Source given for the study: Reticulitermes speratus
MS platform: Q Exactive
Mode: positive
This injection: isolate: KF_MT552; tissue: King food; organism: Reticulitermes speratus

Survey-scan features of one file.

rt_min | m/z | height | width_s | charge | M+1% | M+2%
21.96 | 442.4258 | 1.2e5 | 39 | - | - | -
21.96 | 425.3991 | 1.1e5 | 31 | - | - | -
21.96 | 703.5078 | 5.7e4 | 9 | - | - | -
21.96 | 652.4118 | 5.4e4 | 62 | - | - | -
21.96 | 276.1210 | 5.0e4 | 26 | - | - | -
21.96 | 464.2856 | 4.2e4 | 39 | - | - | -
21.96 | 416.2277 | 4.2e4 | 37 | - | - | -
21.96 | 302.9721 | 4.2e4 | 30 | - | - | -
21.96 | 516.4627 | 4.0e4 | 39 | - | - | -
21.99 | 259.0787 | 8.6e4 | 75 | - | - | -
21.99 | 414.1731 | 8.0e4 | 36 | - | - | -
21.99 | 533.8427 | 4.3e4 | 39 | - | - | -
21.99 | 454.2648 | 4.3e4 | 62 | - | - | -
22.01 | 350.9822 | 1.2e5 | 9 | - | - | -
22.01 | 362.9908 | 1.1e5 | 30 | - | - | -
22.01 | 393.0657 | 9.9e4 | 11 | - | - | -
22.01 | 377.0185 | 8.1e4 | 5 | - | - | -
22.01 | 317.9353 | 6.7e4 | 11 | - | - | -
22.01 | 359.9469 | 6.4e4 | 20 | - | - | -
22.01 | 460.2914 | 5.3e4 | 15 | - | - | -
22.01 | 390.2488 | 4.7e4 | 17 | - | - | -
22.01 | 359.9935 | 4.5e4 | 19 | - | - | -
22.04 | 432.2228 | 5.1e4 | 86 | - | - | -
22.04 | 704.0094 | 4.6e4 | 16 | - | - | -
22.04 | 443.4290 | 4.4e4 | 27 | - | - | -
22.04 | 241.2161 | 4.3e4 | 72 | - | - | -
22.07 | 502.4107 | 9.1e4 | 43 | - | - | -
22.07 | 534.2913 | 3.9e4 | 12 | - | - | -
22.10 | 429.2779 | 1.8e5 | 12 | 1 | 27 | -
22.10 | 480.2148 | 1.2e5 | 14 | - | - | -
22.10 | 453.2066 | 1.0e5 | 62 | - | - | -
22.10 | 484.2944 | 7.4e4 | 11 | - | - | -
22.10 | 446.2912 | 5.0e4 | 36 | - | - | -
22.10 | 434.2750 | 4.7e4 | 49 | - | - | -
22.10 | 540.3016 | 4.1e4 | 29 | - | - | -
22.13 | 461.2407 | 1.9e5 | 14 | - | - | -
22.13 | 502.2671 | 1.8e5 | 11 | - | - | -
22.13 | 304.2629 | 1.7e5 | 82 | 1 | 30 | -
22.13 | 503.3256 | 1.4e5 | 14 | - | - | -
22.13 | 508.2614 | 1.1e5 | 12 | - | - | -
